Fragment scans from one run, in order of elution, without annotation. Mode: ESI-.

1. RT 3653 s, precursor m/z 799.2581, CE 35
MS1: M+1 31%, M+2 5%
>50%	783.3884
15-50%	509.1829,510.2394,671.3290,756.3471,782.2834
<15%	457.3085,491.1041,670.2314,739.4808

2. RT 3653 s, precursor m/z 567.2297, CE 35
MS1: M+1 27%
>50%	257.2153,275.1476,309.1516
15-50%	291.2473,523.4594,535.4908,549.3651
<15%	437.1755,491.5125,521.3366

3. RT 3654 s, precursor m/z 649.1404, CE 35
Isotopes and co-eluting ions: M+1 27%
>50%	605.2214
<15%	309.0969,311.2355,331.3259,548.2325,573.0306,603.3404,617.4537,620.6367,631.2245

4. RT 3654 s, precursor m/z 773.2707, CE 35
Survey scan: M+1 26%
>50%	729.1989
15-50%	309.2291,407.3536,521.2481,553.3235,711.4224,741.5147,755.3292
<15%	587.3489,693.5125

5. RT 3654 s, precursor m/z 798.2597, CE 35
>50%	780.5144
15-50%	256.2804,456.2873,490.0594,507.1973,508.3125,668.2856,736.4162,754.4611,779.2774

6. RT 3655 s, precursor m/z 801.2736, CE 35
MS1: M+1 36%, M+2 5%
>50%	783.3790
15-50%	509.2186,671.2717,739.4129,782.4819
<15%	257.1404,457.1844,491.2499,756.3449,765.2919

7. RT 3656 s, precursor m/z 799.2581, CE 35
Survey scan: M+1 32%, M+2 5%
>50%	509.3015,755.4697,781.3297
15-50%	379.1412,457.2444,475.3340,491.1622,669.3130,754.4704,780.2101

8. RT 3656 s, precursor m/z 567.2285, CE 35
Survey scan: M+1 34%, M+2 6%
>50%	257.1435,275.1369,309.1223
15-50%	180.9979,291.1226,481.4852,523.2122,549.2651
<15%	335.0946,437.4110

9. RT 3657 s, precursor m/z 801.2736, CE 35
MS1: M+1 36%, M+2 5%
>50%	783.2794,784.2695
15-50%	671.3005
<15%	509.2407,672.2433,713.4737,739.2379,740.3375,757.4052,765.3168

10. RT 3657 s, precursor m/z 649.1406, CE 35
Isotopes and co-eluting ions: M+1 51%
>50%	605.2751
<15%	309.1491,331.2524,399.1940,527.8951,585.0612,586.4969,606.9645,631.0349,640.3267

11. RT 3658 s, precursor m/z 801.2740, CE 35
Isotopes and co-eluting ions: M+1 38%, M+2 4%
>50%	782.5452,783.3616
15-50%	671.3348
<15%	257.1194,457.3713,509.3417,713.2952,739.4388,757.4017,765.2989

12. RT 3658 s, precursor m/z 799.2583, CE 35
>50%	509.2803,755.4249,781.3660
15-50%	457.3251,491.2587,669.3251,737.4070,780.5561
<15%	291.1663,413.1965

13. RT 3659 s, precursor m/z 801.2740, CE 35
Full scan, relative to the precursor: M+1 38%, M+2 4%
>50%	783.2944
15-50%	784.2972
<15%	257.0659,457.2799,509.3455,671.3467,713.2997,739.3126,757.3345,765.3691

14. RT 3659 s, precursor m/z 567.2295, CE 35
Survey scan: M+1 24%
>50%	257.1485,275.2236,309.2397
15-50%	291.0732,523.0643,549.2426
<15%	181.1370,307.0808,437.1423,507.4051

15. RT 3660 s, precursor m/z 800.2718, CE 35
>50%	781.2955,782.3837
15-50%	509.2141,755.3204
<15%	457.2966,491.2519,669.3621,670.4342,738.4020,756.3897

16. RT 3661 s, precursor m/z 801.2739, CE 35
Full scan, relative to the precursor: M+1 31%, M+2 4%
>50%	783.3589
15-50%	784.3213
<15%	457.1880,491.2242,509.3178,671.3297,672.3238,713.3030,739.3437,765.3179

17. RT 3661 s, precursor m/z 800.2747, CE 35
>50%	781.3251,782.3347
15-50%	509.2584,669.3115
<15%	491.3195,670.3209,738.4841,755.3669,756.2589,764.1624

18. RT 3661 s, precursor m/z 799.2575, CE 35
>50%	781.3570
15-50%	457.2663,477.2149,491.2621,509.2522,669.3889,755.4213,780.1893
<15%	257.2413,379.2294

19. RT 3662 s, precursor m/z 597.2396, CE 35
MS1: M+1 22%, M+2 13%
>50%	275.0953,321.1832
15-50%	257.1864,579.4371
<15%	273.9365,289.2621,339.3229,434.7777,565.2296,578.2064

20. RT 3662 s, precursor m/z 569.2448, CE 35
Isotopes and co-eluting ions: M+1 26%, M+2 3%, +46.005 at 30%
>50%	257.1595,275.1399,293.3262,309.2175
15-50%	213.0488,522.9588,525.4042,551.0853
<15%	181.0011,291.1695

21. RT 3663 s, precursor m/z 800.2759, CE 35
>50%	782.3442
15-50%	670.2892,781.2894
<15%	491.1545,509.2907,669.2480,738.4026,755.3905,756.4017,764.3539

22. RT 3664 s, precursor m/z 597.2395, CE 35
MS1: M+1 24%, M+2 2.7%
>50%	275.0671,321.2224
15-50%	256.9858,579.1326
<15%	180.9262,213.0047,274.1440,289.1016,565.3051,579.7432

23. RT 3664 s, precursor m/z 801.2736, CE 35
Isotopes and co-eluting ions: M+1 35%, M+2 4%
>50%	784.3533,785.3669
15-50%	509.2469
<15%	491.2989,543.1746,672.3201,673.2547,740.3663,741.3735,766.3147

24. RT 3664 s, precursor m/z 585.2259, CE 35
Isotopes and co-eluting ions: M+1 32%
>50%	255.0623
15-50%	227.0351,273.0853
<15%	211.0052,254.1650,275.2159,307.2280,309.1730,540.9360,567.0983

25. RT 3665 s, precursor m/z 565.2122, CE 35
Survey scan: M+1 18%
>50%	275.1528,469.4360,521.3047,547.2822
15-50%	257.1459,307.1677,309.1989,419.3704,487.4153
<15%	269.1754

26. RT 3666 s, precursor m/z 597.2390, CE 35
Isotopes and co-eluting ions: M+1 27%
>50%	275.2368,321.3082
15-50%	257.1145,579.3347
<15%	181.0681,213.0636,289.1296,339.1520,467.1527,578.4178

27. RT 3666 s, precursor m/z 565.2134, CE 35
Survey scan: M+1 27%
>50%	275.1903,521.1584
15-50%	257.1797,269.1296,289.2103,419.2756,469.2475,547.2119
<15%	307.1678,503.4456

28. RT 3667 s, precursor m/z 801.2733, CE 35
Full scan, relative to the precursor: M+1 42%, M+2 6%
>50%	784.3234,785.3543
<15%	257.1553,491.2549,508.3409,509.2282,672.4148,673.3542,740.3143,766.2823

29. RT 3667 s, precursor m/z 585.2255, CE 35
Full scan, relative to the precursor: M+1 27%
>50%	255.0897
15-50%	273.0327
<15%	227.1072,253.8582,256.9194,275.0758,307.0797,309.1761,539.3517,567.1354

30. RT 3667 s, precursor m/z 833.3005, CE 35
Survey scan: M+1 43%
>50%	814.4797,815.3005
15-50%	703.2992,801.3522
<15%	509.1801,617.1061,633.2498,745.4258,800.4250,813.6983

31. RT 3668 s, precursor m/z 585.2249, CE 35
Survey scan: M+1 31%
>50%	254.9871
15-50%	227.0931
<15%	211.1163,256.9972,273.1911,274.9428,307.2717,309.1195,525.4092,567.2983

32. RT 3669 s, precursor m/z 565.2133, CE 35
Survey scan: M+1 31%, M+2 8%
>50%	275.0888,521.2734
15-50%	268.9700,289.2309,307.1254,419.3596,469.2615,547.2482
<15%	257.0748,270.0314

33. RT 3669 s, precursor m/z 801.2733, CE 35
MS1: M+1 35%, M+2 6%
>50%	784.3417,785.3333
15-50%	491.2474,509.2780
<15%	457.1599,543.2169,672.4013,673.4174,740.3585,767.4656

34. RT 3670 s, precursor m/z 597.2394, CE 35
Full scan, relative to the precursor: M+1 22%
>50%	275.1626,321.1701
15-50%	257.1152,276.1253,322.2736,339.0892,579.1259,580.2281
<15%	213.1035,467.3741

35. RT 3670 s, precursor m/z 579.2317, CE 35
>50%	405.3599,517.1413,561.2966
15-50%	291.2444,309.1793,417.2820,461.4127,483.2791,501.3318,535.3007

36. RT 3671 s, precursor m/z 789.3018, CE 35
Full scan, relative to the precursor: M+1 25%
>50%	309.2045,639.3868
15-50%	757.3040
<15%	257.1628,315.1845,458.3196,563.3795,725.2534,727.4913,745.3836

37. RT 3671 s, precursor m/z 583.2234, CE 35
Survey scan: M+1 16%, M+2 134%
>50%	275.1817,307.1777,565.0821
15-50%	257.1330,291.2233,309.1281,487.3157,539.2877
<15%	453.2668,551.3532

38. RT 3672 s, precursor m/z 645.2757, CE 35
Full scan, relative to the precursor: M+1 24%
>50%	601.4654
<15%	254.9710,419.1897,431.4136,466.9579,493.0462,563.6129,580.9348,615.0910,627.3243

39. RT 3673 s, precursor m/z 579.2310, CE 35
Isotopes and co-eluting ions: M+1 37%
>50%	405.3574,561.3806
15-50%	461.3162,476.5303,483.4978,501.4792,502.5431,517.2967,533.1132,535.2330

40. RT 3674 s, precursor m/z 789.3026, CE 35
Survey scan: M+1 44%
>50%	639.2481
15-50%	309.0729
<15%	315.1789,509.7523,562.9321,577.5009,621.3818,681.0925,757.2219,765.7870

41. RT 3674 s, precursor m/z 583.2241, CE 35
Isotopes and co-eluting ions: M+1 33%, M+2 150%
>50%	275.0875,307.2283,309.1092,565.3260
15-50%	257.1519,539.3545
<15%	179.1207,522.3140,536.4476,551.3052

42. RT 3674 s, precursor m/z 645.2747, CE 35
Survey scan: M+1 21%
>50%	601.3616
<15%	419.2009,449.2523,467.4650,485.5870,507.0388,573.5919,581.2717,598.9848,615.1887

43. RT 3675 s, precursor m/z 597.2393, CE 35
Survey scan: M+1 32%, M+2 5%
>50%	275.0265,321.2242
15-50%	257.1719,276.2258,322.2236,339.1071,340.1123,579.2813,580.3229
<15%	554.1506

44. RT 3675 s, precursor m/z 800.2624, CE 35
>50%	509.2355,781.3017,782.4081
15-50%	491.2584,507.0385,510.2497,541.0926,669.2439,670.2864,755.5275

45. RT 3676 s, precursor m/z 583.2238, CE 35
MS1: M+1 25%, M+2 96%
>50%	275.1781,307.1672,309.0689,565.1472
15-50%	257.1324
<15%	213.1231,455.3060,521.3674,539.0367,539.6566

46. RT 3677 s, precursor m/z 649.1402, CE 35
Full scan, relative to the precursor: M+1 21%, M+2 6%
>50%	605.2959
15-50%	417.3515
<15%	275.0529,309.2195,373.2200,557.2905,602.6323,603.4238,630.5886,631.3105

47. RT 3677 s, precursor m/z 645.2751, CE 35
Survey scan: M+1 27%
>50%	601.4301
<15%	369.2614,419.2880,515.4526,545.2827,581.1039,609.4061,613.4608,615.2130,627.9019

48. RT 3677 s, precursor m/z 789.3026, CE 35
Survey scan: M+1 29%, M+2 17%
>50%	639.2122
15-50%	309.0810,315.2516,756.7693,757.3946
<15%	456.8746,607.2248,638.4598,743.5323,770.8305

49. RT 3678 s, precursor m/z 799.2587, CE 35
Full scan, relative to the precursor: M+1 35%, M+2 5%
>50%	491.2709,541.1887,669.3458,781.2587,782.3440
15-50%	457.1464,509.3274,542.1479,670.3073,755.2802

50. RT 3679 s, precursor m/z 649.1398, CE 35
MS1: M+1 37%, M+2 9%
>50%	605.2377
15-50%	417.2243,602.9189
<15%	275.1444,373.3514,399.2824,503.4271,581.5109,628.9471,631.4042

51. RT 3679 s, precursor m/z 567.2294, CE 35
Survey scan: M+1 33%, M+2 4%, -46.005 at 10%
>50%	257.1322,275.1802,309.1429
15-50%	291.1854,437.3244,523.0303,549.3932
<15%	239.1588,489.3807,548.7256

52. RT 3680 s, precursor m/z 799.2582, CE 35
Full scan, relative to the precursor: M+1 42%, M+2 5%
>50%	783.4014
15-50%	491.3199,509.3472,542.2831,782.4503
<15%	510.2567,543.2183,670.1870,671.3859,739.3218

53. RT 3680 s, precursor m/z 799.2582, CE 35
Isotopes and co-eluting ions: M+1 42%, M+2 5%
>50%	509.3102,541.1824,781.2629,782.2601
15-50%	457.1813,523.1777,542.2751,669.3463,670.4164,755.2126

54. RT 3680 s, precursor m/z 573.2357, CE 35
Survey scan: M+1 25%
>50%	529.3063
<15%	403.0641,406.0051,427.3752,441.3762,458.1375,498.3918,502.2277,527.4613,554.9256

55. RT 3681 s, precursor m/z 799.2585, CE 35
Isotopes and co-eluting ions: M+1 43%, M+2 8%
>50%	509.2912,541.1875,781.2755
15-50%	457.3299,491.3298,523.1052,540.2322,669.3989,755.4473,780.2393

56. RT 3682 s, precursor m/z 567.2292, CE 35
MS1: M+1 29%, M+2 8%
>50%	275.1175,309.2273
15-50%	257.1823,291.2107,470.5570,549.1374
<15%	213.2018,421.3806,437.2171,523.1101

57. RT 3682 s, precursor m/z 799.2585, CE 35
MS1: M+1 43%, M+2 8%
>50%	783.3092
15-50%	509.2824,542.1686,756.2379,782.2265
<15%	457.3312,491.2014,543.2661,670.3761,671.3934

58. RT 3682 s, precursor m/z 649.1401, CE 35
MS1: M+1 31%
>50%	605.1899
<15%	303.3243,331.0484,405.1893,417.3019,594.0002,603.3397,613.0009,618.1334,630.7701

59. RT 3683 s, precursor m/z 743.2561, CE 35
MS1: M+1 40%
>50%	451.1508,725.1915
15-50%	329.1570,407.1121,709.3350
<15%	373.1700,483.2662,485.1717,567.4103,699.4722

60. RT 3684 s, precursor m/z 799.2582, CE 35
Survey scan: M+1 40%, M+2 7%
>50%	509.3419,541.3672,781.3581
15-50%	457.2581,491.3442,507.2153,523.3087,540.6703,669.4367,755.3460

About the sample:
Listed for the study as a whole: Petroselinum crispum, blank sample
Instrument: LTQ-FT (Thermo Fisher Scientific)
This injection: tissue: root; organism: Petroselinum crispum; treatment: cultivation shelf grown, 15N labeled; cultivar: Paramount
Dataset: LC-MS analysis of parsley
